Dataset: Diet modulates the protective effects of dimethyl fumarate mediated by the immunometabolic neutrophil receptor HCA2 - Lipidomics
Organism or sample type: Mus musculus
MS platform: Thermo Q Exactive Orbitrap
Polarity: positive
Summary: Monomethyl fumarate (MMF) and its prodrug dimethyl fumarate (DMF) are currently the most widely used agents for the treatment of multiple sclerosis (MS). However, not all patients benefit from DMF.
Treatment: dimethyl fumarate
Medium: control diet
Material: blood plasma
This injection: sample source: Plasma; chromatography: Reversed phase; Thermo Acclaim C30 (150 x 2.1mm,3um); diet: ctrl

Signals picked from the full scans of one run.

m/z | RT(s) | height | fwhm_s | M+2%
498.288 | 345 | 8.2e5 | 10 | -
918.473 | 345 | 7.3e5 | 10 | -
462.267 | 345 | 5.0e5 | 10 | -
888.584 | 345 | 4.3e5 | 47 | -
903.086 | 345 | 3.6e5 | 52 | -
780.554 | 345 | 3.6e5 | 12 | -
986.460 | 345 | 3.4e5 | 10 | -
937.617 | 345 | 2.9e5 | 36 | -
823.571 | 345 | 2.7e5 | 24 | -
838.561 | 345 | 2.5e5 | 25 | -
971.970 | 345 | 2.5e5 | 33 | -
1228.796 | 345 | 2.1e5 | 29 | -
881.325 | 345 | 1.9e5 | 58 | -
925.855 | 346 | 6.9e5 | 38 | -
752.589 | 346 | 5.7e5 | 8 | -
957.295 | 346 | 3.1e5 | 31 | -
845.062 | 346 | 3.0e5 | 49 | -
840.457 | 346 | 2.7e5 | 8 | -
881.073 | 346 | 2.7e5 | 51 | -
989.655 | 346 | 2.4e5 | 7 | -
867.076 | 346 | 2.3e5 | 49 | -
870.067 | 346 | 2.3e5 | 58 | -
925.603 | 348 | 5.0e5 | 48 | -
866.068 | 348 | 3.8e5 | 54 | -
942.955 | 348 | 3.6e5 | 36 | -
913.597 | 348 | 3.5e5 | 60 | -
878.082 | 348 | 3.1e5 | 27 | -
1140.743 | 348 | 3.0e5 | 39 | -
1184.437 | 348 | 3.0e5 | 33 | -
910.345 | 348 | 2.9e5 | 47 | -
309.278 | 348 | 2.6e5 | 84 | -
1105.723 | 348 | 2.5e5 | 17 | -
932.357 | 348 | 2.3e5 | 44 | -
1066.362 | 348 | 2.3e5 | 47 | -
419.315 | 348 | 1.9e5 | 17 | -
360.323 | 351 | 6.3e6 | 10 | -
606.449 | 351 | 3.8e6 | 16 | 8
697.659 | 351 | 2.5e6 | 10 | 10
321.315 | 351 | 2.0e6 | 8 | -
628.431 | 351 | 7.1e5 | 14 | -
844.557 | 351 | 6.6e5 | 52 | -
903.590 | 351 | 4.5e5 | 36 | -
303.304 | 351 | 3.9e5 | 8 | -
921.600 | 351 | 3.4e5 | 31 | -
888.332 | 351 | 3.4e5 | 50 | -
837.550 | 351 | 3.1e5 | 25 | -
1096.383 | 351 | 3.0e5 | 27 | -
1199.446 | 351 | 2.9e5 | 29 | -
986.646 | 351 | 2.9e5 | 35 | -
1228.461 | 351 | 2.9e5 | 29 | -
899.339 | 351 | 2.8e5 | 52 | -
1034.994 | 351 | 2.7e5 | 8 | -
898.589 | 351 | 2.6e5 | 51 | -
837.804 | 351 | 2.6e5 | 28 | -
889.088 | 351 | 2.6e5 | 16 | -
915.603 | 351 | 2.6e5 | 30 | -
1141.077 | 351 | 2.5e5 | 27 | -
823.552 | 351 | 2.4e5 | 8 | -
1214.457 | 351 | 2.4e5 | 27 | -
1154.077 | 351 | 2.3e5 | 33 | -
826.544 | 351 | 2.3e5 | 37 | -
1213.450 | 351 | 2.2e5 | 37 | -
1126.403 | 351 | 2.2e5 | 24 | -
921.853 | 351 | 2.1e5 | 10 | -
1168.417 | 351 | 2.1e5 | 33 | -
1096.719 | 351 | 2.1e5 | 30 | -
1154.410 | 351 | 2.0e5 | 39 | -
1051.351 | 351 | 1.9e5 | 41 | -
1139.401 | 351 | 1.9e5 | 45 | -
673.529 | 352 | 8.5e5 | 13 | -
811.287 | 352 | 7.8e5 | 43 | -
822.294 | 352 | 6.2e5 | 46 | -
833.049 | 352 | 5.8e5 | 50 | -
866.320 | 352 | 5.1e5 | 48 | -
855.313 | 352 | 4.9e5 | 53 | -
833.803 | 352 | 4.8e5 | 47 | -
877.326 | 352 | 4.8e5 | 54 | -
848.808 | 352 | 4.6e5 | 8 | -
881.829 | 352 | 3.7e5 | 37 | -
882.081 | 352 | 3.6e5 | 32 | -
870.572 | 352 | 2.8e5 | 62 | -
859.564 | 352 | 2.7e5 | 52 | -
1037.682 | 352 | 2.6e5 | 39 | -
859.817 | 352 | 2.5e5 | 39 | -
1199.780 | 352 | 2.4e5 | 29 | -
457.961 | 352 | 2.4e5 | 85 | -
893.338 | 352 | 2.4e5 | 39 | -
1168.752 | 352 | 2.0e5 | 55 | -
800.281 | 354 | 6.3e5 | 47 | -
855.565 | 354 | 5.0e5 | 50 | -
892.583 | 354 | 3.7e5 | 57 | -
913.269 | 354 | 2.0e5 | 33 | -
1111.728 | 354 | 1.9e5 | 25 | -
1185.105 | 354 | 1.9e5 | 27 | -
1075.370 | 354 | 1.9e5 | 45 | -
602.416 | 357 | 1.8e6 | 13 | -
844.307 | 357 | 5.8e5 | 49 | -
822.542 | 357 | 4.1e5 | 29 | -
877.577 | 357 | 4.1e5 | 55 | -
767.010 | 357 | 2.9e5 | 57 | -
1155.419 | 357 | 2.7e5 | 30 | -
927.945 | 357 | 2.6e5 | 32 | -
1090.714 | 357 | 2.4e5 | 28 | -
1081.036 | 357 | 1.9e5 | 51 | -
800.531 | 359 | 5.9e5 | 41 | -
833.300 | 359 | 5.7e5 | 51 | -
1046.689 | 359 | 5.6e5 | 35 | -
1061.030 | 359 | 5.4e5 | 32 | -
822.796 | 359 | 4.3e5 | 45 | -
1061.364 | 359 | 4.1e5 | 34 | -
855.816 | 359 | 4.0e5 | 39 | -
811.036 | 359 | 3.9e5 | 56 | -
1047.024 | 359 | 3.6e5 | 36 | -
1061.699 | 359 | 3.4e5 | 36 | -
1066.697 | 359 | 2.4e5 | 38 | -
1444.796 | 359 | 2.1e5 | 9 | -
1032.014 | 361 | 6.9e5 | 32 | -
789.274 | 361 | 5.5e5 | 47 | -
1031.344 | 361 | 4.8e5 | 54 | -
778.017 | 361 | 3.1e5 | 57 | -
812.295 | 361 | 3.0e5 | 23 | -
745.500 | 361 | 2.3e5 | 42 | -
790.534 | 361 | 2.3e5 | 20 | -
778.770 | 363 | 2.9e5 | 38 | -
801.539 | 363 | 2.4e5 | 16 | -
993.992 | 363 | 2.0e5 | 26 | -
632.466 | 364 | 4.4e5 | 14 | -
822.565 | 366 | 9.1e5 | 20 | -
1031.680 | 366 | 8.4e5 | 36 | 25
789.525 | 366 | 5.9e5 | 35 | -
665.497 | 366 | 5.2e5 | 23 | -
767.261 | 366 | 4.6e5 | 39 | -
800.783 | 366 | 3.9e5 | 32 | -
789.777 | 366 | 3.7e5 | 39 | -
789.023 | 366 | 3.4e5 | 55 | -
1047.361 | 366 | 3.1e5 | 30 | -
1060.695 | 366 | 3.1e5 | 51 | -
1007.996 | 366 | 2.1e5 | 45 | -
1090.381 | 366 | 2.1e5 | 43 | -
756.003 | 366 | 2.1e5 | 56 | -
1126.069 | 366 | 1.9e5 | 42 | -
780.555 | 367 | 8.9e5 | 12 | -
987.319 | 367 | 7.5e5 | 49 | -
1001.994 | 367 | 7.2e5 | 48 | -
1016.669 | 367 | 5.9e5 | 52 | -
778.268 | 367 | 4.8e5 | 50 | -
1032.349 | 367 | 4.5e5 | 32 | -
1046.019 | 367 | 3.9e5 | 45 | -
767.513 | 367 | 3.8e5 | 36 | -
756.255 | 367 | 3.1e5 | 48 | -
475.298 | 367 | 2.8e5 | 8 | -
978.983 | 367 | 2.8e5 | 34 | -
779.022 | 367 | 2.6e5 | 28 | -
993.658 | 367 | 2.5e5 | 33 | -
804.558 | 367 | 2.1e5 | 12 | -
979.318 | 367 | 2.1e5 | 37 | -
1008.668 | 367 | 2.0e5 | 28 | -
1004.007 | 369 | 3.8e5 | 21 | -
745.249 | 369 | 2.7e5 | 41 | -
1022.671 | 369 | 2.1e5 | 39 | -
1003.335 | 372 | 4.9e5 | 32 | -
625.369 | 374 | 6.1e5 | 10 | -
650.441 | 375 | 3.3e5 | 8 | -
661.529 | 375 | 3.0e5 | 12 | -
776.580 | 375 | 2.9e5 | 17 | -
628.459 | 375 | 2.7e5 | 8 | -
1004.343 | 375 | 2.4e5 | 23 | -
598.432 | 375 | 1.9e5 | 10 | -
972.644 | 377 | 7.7e5 | 53 | -
852.555 | 377 | 7.4e5 | 13 | -
957.969 | 377 | 7.1e5 | 51 | -
606.477 | 377 | 7.0e5 | 10 | -
988.323 | 377 | 6.0e5 | 39 | -
774.566 | 377 | 5.8e5 | 24 | -
588.466 | 377 | 2.2e5 | 10 | -
934.959 | 377 | 2.0e5 | 36 | -
699.545 | 377 | 1.9e5 | 29 | -
796.551 | 377 | 1.9e5 | 34 | -
974.658 | 379 | 3.6e5 | 24 | -
974.992 | 379 | 2.3e5 | 21 | -
585.413 | 381 | 6.1e5 | 10 | -
725.561 | 381 | 3.4e5 | 12 | -
1138.758 | 384 | 8.1e5 | 8 | 30
1143.713 | 384 | 5.3e5 | 9 | 31
974.321 | 384 | 4.8e5 | 27 | -
686.184 | 384 | 4.7e5 | 10 | 45
691.540 | 385 | 7.4e5 | 11 | -
943.293 | 385 | 7.0e5 | 59 | -
928.618 | 385 | 6.7e5 | 60 | -
1159.687 | 385 | 6.2e5 | 9 | 35
944.634 | 385 | 4.7e5 | 30 | -
1358.783 | 385 | 3.4e5 | 11 | 32
775.569 | 385 | 2.8e5 | 22 | -
640.456 | 385 | 2.6e5 | 9 | -
930.632 | 385 | 2.5e5 | 27 | -
597.413 | 385 | 2.4e5 | 9 | -
752.524 | 385 | 2.3e5 | 16 | -
1380.764 | 385 | 1.9e5 | 9 | -
914.277 | 387 | 7.5e5 | 43 | -
959.309 | 387 | 4.7e5 | 32 | -
